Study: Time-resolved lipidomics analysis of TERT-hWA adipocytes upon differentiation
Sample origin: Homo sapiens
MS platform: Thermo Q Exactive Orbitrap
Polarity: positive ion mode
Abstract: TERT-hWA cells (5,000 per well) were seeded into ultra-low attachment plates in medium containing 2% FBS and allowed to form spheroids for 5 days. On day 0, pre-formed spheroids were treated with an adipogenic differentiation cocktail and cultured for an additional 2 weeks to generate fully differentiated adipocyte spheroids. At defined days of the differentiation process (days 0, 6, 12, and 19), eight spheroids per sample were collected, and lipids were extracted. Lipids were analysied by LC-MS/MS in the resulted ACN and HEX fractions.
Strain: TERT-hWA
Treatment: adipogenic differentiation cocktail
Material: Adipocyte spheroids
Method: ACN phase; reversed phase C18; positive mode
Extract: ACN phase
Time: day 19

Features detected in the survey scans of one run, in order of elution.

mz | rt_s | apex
426.219 | 1144 | 4.2e4
289.177 | 1144 | 4.0e4
289.141 | 1147 | 6.1e4
455.314 | 1147 | 5.5e4
338.232 | 1147 | 4.6e4
304.212 | 1147 | 3.8e4
489.877 | 1147 | 3.7e4
693.837 | 1149 | 4.8e4
399.200 | 1149 | 4.8e4
371.102 | 1149 | 3.9e4
344.035 | 1152 | 4.3e4
456.231 | 1155 | 4.5e4
613.184 | 1155 | 4.4e4
555.177 | 1155 | 4.3e4
328.248 | 1155 | 4.2e4
318.119 | 1155 | 4.2e4
300.254 | 1155 | 4.1e4
267.232 | 1155 | 4.1e4
344.207 | 1155 | 4.1e4
393.288 | 1160 | 6.1e4
279.121 | 1160 | 4.5e4
1042.802 | 1160 | 4.2e4
867.685 | 1162 | 1.2e5
1032.774 | 1162 | 5.3e4
265.105 | 1162 | 4.8e4
295.190 | 1162 | 4.5e4
420.260 | 1165 | 5.2e4
279.180 | 1165 | 4.8e4
672.527 | 1165 | 4.6e4
538.800 | 1165 | 4.6e4
563.822 | 1165 | 4.2e4
341.267 | 1165 | 4.1e4
906.827 | 1168 | 1.0e5
582.863 | 1168 | 4.4e4
327.382 | 1170 | 5.5e4
258.207 | 1170 | 5.1e4
322.223 | 1170 | 4.8e4
291.193 | 1170 | 4.3e4
848.768 | 1173 | 1.8e5
480.159 | 1173 | 6.1e4
368.426 | 1173 | 5.3e4
752.792 | 1176 | 7.1e4
402.358 | 1176 | 4.8e4
838.840 | 1178 | 1.6e5
626.845 | 1178 | 1.2e5
421.889 | 1178 | 5.3e4
350.218 | 1178 | 4.4e4
298.246 | 1178 | 4.0e4
898.790 | 1181 | 1.3e5
903.741 | 1181 | 1.2e5
700.628 | 1181 | 1.0e5
638.657 | 1181 | 4.3e4
815.654 | 1184 | 1.7e5
845.801 | 1184 | 5.6e4
402.825 | 1186 | 4.5e4
407.280 | 1186 | 4.3e4
872.771 | 1189 | 1.2e5
276.181 | 1189 | 4.6e4
563.371 | 1189 | 4.1e4
536.879 | 1189 | 3.9e4
877.727 | 1192 | 1.2e5
768.709 | 1192 | 1.2e5
773.664 | 1192 | 9.1e4
392.229 | 1192 | 4.5e4
701.409 | 1192 | 4.3e4
344.186 | 1192 | 4.3e4
274.189 | 1194 | 4.6e4
563.823 | 1194 | 4.0e4
456.231 | 1197 | 4.6e4
463.132 | 1197 | 4.4e4
610.626 | 1197 | 4.3e4
441.211 | 1197 | 4.1e4
300.114 | 1200 | 5.5e4
487.361 | 1200 | 4.7e4
353.194 | 1200 | 4.6e4
693.837 | 1202 | 5.1e4
615.581 | 1202 | 4.1e4
429.320 | 1205 | 5.7e4
765.579 | 1205 | 4.8e4
638.657 | 1205 | 4.6e4
341.267 | 1205 | 4.4e4
329.230 | 1208 | 6.5e4
427.847 | 1208 | 4.6e4
432.919 | 1208 | 4.5e4
348.202 | 1210 | 4.4e4
886.769 | 1216 | 6.6e4
276.217 | 1216 | 5.2e4
381.341 | 1216 | 4.8e4
318.228 | 1216 | 4.6e4
1042.802 | 1216 | 4.4e4
379.253 | 1216 | 4.2e4
538.801 | 1216 | 4.2e4
268.199 | 1218 | 3.7e4
309.284 | 1221 | 4.9e4
431.238 | 1224 | 5.8e4
285.965 | 1224 | 5.3e4
300.254 | 1224 | 4.8e4
402.825 | 1224 | 4.4e4
604.791 | 1226 | 4.4e4
252.051 | 1226 | 4.0e4
